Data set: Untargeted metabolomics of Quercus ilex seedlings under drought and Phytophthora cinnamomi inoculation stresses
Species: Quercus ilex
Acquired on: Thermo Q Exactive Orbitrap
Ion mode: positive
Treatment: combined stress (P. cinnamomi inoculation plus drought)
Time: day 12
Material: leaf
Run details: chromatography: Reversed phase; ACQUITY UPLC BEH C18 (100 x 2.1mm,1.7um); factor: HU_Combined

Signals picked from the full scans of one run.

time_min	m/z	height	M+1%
5.42	345.1067	2.3e6	-
5.42	341.1267	2.0e6	19
5.42	468.2624	1.7e6	44
5.42	580.3333	1.4e6	70
5.43	529.2038	2.0e6	24
5.43	575.1723	1.6e6	27
5.43	309.1302	4.6e6	19
5.44	175.1477	1.1e7	13
5.44	193.1584	1.0e7	15
5.44	251.1612	8.0e6	14
5.44	163.1477	2.5e6	15
5.44	211.1688	2.5e6	13
5.44	249.1455	7.8e6	13
5.44	585.2506	2.3e6	30
5.45	331.1533	2.8e6	21
5.45	191.1426	2.1e6	13
5.45	545.1620	2.0e6	26
5.45	467.1515	1.8e6	26
5.46	249.1116	8.3e6	14
5.46	129.0543	3.3e6	-
5.46	559.2140	2.8e6	32
5.46	515.2088	2.8e6	-
5.46	447.1615	2.2e6	24
5.46	353.1564	1.0e7	17
5.46	348.2010	1.7e6	-
5.47	187.1325	4.0e6	13
5.47	193.0856	4.0e6	12
5.47	554.2586	1.8e6	27
5.47	209.1144	1.1e7	10
5.47	547.1776	5.1e6	31
5.47	363.1431	4.5e6	20
5.47	162.0910	2.3e6	9
5.47	279.1198	2.2e6	13
5.47	447.2200	2.0e6	-
5.47	232.1902	1.4e6	-
5.47	542.2223	1.4e6	-
5.48	303.0130	2.8e6	17
5.48	147.0437	2.5e6	9
5.48	369.1513	7.3e6	16
5.48	163.0750	4.7e6	11
5.48	677.2615	3.1e6	31
5.48	251.1250	1.4e6	-
5.49	311.1483	3.0e6	15
5.49	364.1958	1.6e6	16
5.49	233.0779	1.7e6	-
5.50	211.0962	4.8e6	13
5.50	383.1305	2.3e6	19
5.51	487.0838	1.4e7	23
5.51	303.0493	6.3e6	15
5.51	263.1273	3.7e6	15
5.51	389.1775	3.6e6	18
5.51	443.1902	3.4e6	25
5.51	205.1431	1.7e6	-
5.51	361.1638	1.6e6	22
5.52	529.2035	4.6e6	29
5.52	524.2481	2.8e6	27
5.52	397.1638	1.5e6	28
5.53	371.1670	4.7e6	16
5.53	289.0702	3.8e6	17
5.53	417.1513	1.4e6	21
5.53	545.1619	1.4e6	26
5.54	211.1297	2.0e6	-
5.54	449.0705	1.6e6	25
5.55	477.1933	6.5e6	20
5.55	597.2295	5.1e6	33
5.55	265.1407	1.4e6	-
5.55	175.1477	6.7e6	14
5.55	155.1063	3.3e6	9
5.55	211.1687	3.1e6	-
5.55	601.1176	2.2e6	31
5.55	225.1844	1.5e6	-
5.55	387.2004	1.5e6	-
5.56	353.1564	1.2e7	16
5.56	149.0958	9.0e6	11
5.56	109.1010	9.0e6	9
5.56	123.0801	4.6e6	9
5.56	149.1322	3.5e6	12
5.56	329.1587	1.9e6	16
5.56	311.1161	1.7e6	-
5.56	163.1477	9.7e6	12
5.56	272.2215	7.5e6	14
5.56	121.1009	6.8e6	9
5.56	173.1321	5.1e6	14
5.56	577.1329	3.5e6	34
5.56	121.0645	3.4e6	10
5.56	348.2010	3.1e6	16
5.56	153.0907	2.9e6	8
5.56	475.3021	2.8e6	25
5.56	227.1636	2.8e6	15
5.56	453.3202	2.6e6	28
5.56	135.0801	2.2e6	-
5.56	107.0489	1.5e6	-
5.57	533.2194	4.2e6	26
5.57	461.1620	1.9e6	22
5.57	433.1672	4.9e6	-
5.57	517.2246	2.2e6	25
5.57	521.2004	1.5e6	26
5.57	95.0853	1.5e6	-
5.58	607.2560	1.4e7	28
5.58	501.1932	6.0e6	24
5.58	585.2740	3.2e6	29
5.58	200.1430	1.5e6	-
5.58	107.0853	1.0e7	10
5.58	303.0130	6.2e6	14
5.58	255.0898	3.3e6	16
5.58	301.0337	3.0e6	16
5.58	93.0697	2.4e6	-
5.58	253.1404	2.3e6	13
5.58	270.2058	2.1e6	15
5.58	411.1980	2.1e6	25
5.59	139.1114	3.4e6	11
5.59	437.1419	3.0e6	25
5.59	453.1780	2.5e6	23
5.60	153.1270	3.2e6	11
5.60	207.0986	2.6e6	-
5.60	137.0594	3.6e6	8
5.60	317.1014	2.4e6	-
5.60	171.1375	1.9e6	-
5.61	601.2090	2.6e6	30
5.61	163.1114	2.3e6	11
5.62	219.1012	8.7e6	13
5.62	225.1120	1.5e6	-
5.62	249.1093	8.5e6	13
5.62	167.0699	4.6e6	9
5.62	209.1170	4.4e6	14
5.62	227.1273	4.2e6	12
5.62	239.1248	1.6e6	-
5.63	437.1223	4.4e6	24
5.63	631.2336	1.4e6	33
5.64	517.0943	1.9e6	25
5.65	191.1039	9.8e6	12
5.65	495.1124	4.1e6	24
5.65	405.3141	2.8e6	48
5.65	563.2089	2.7e6	32
5.65	619.2562	2.5e6	30
5.65	416.3049	2.1e6	59
5.65	331.1533	2.0e6	20
5.65	547.2351	1.6e6	-
5.65	109.1010	1.4e7	9
5.65	109.0646	6.0e6	7
5.65	555.2637	4.0e6	26
5.65	572.2902	1.7e6	23
5.65	362.7695	1.6e6	40
5.65	183.1376	1.4e6	-
5.66	133.1009	4.6e6	11
5.67	421.1461	2.0e6	24
5.67	272.2215	1.9e6	14
5.67	625.2245	1.4e6	33
5.68	603.2036	6.5e6	31
5.68	241.0677	1.9e6	-
5.68	369.1514	1.1e7	18
5.68	401.1586	9.9e6	24
5.68	209.0805	5.6e6	12
5.68	419.1693	5.3e6	25
5.68	311.1484	2.9e6	17
5.68	598.2484	2.8e6	28
5.68	364.1959	2.8e6	16
5.68	181.1219	2.6e6	13
5.68	265.1066	2.6e6	17
5.68	114.0911	2.3e6	-
5.68	424.2169	1.6e6	-
5.68	389.1798	1.6e6	19
5.68	288.2277	1.5e6	-
5.68	313.1980	1.5e6	-
5.69	167.1064	1.2e7	10
5.69	429.1724	8.0e6	19
5.69	571.1987	5.4e6	26
5.69	609.2297	2.2e6	32
5.70	469.1809	3.4e6	24
5.70	491.1626	3.2e6	24
5.70	505.2246	2.5e6	21
5.71	209.1143	6.3e6	12
5.71	233.1144	3.3e6	13
5.71	482.2588	3.3e6	23
5.71	211.1326	1.9e6	-
5.71	447.2217	1.9e6	24
5.71	465.2323	2.2e6	25
5.72	595.2139	5.8e6	35
5.72	211.0961	4.0e6	14
5.72	347.1484	8.0e6	21
5.72	375.1432	5.8e6	23
5.72	345.1327	5.4e6	22
5.72	477.1933	2.9e6	20
5.72	147.0438	1.7e6	-
5.73	131.0489	1.3e7	9
5.73	461.1774	7.3e6	24
5.73	193.0857	5.8e6	12
5.73	457.1849	4.7e6	23
5.73	635.2514	1.5e6	25
5.73	451.1567	1.5e6	24
5.73	528.2431	1.0e7	30
5.73	493.2060	7.1e6	31
5.73	317.1379	4.9e6	20
5.73	103.0540	2.1e6	-
5.73	175.0750	1.6e6	-
5.74	591.2613	1.0e7	28
5.74	445.1824	3.2e6	23
5.74	569.2794	3.2e6	28
5.74	211.1689	2.5e6	14
5.74	353.1567	1.7e6	19
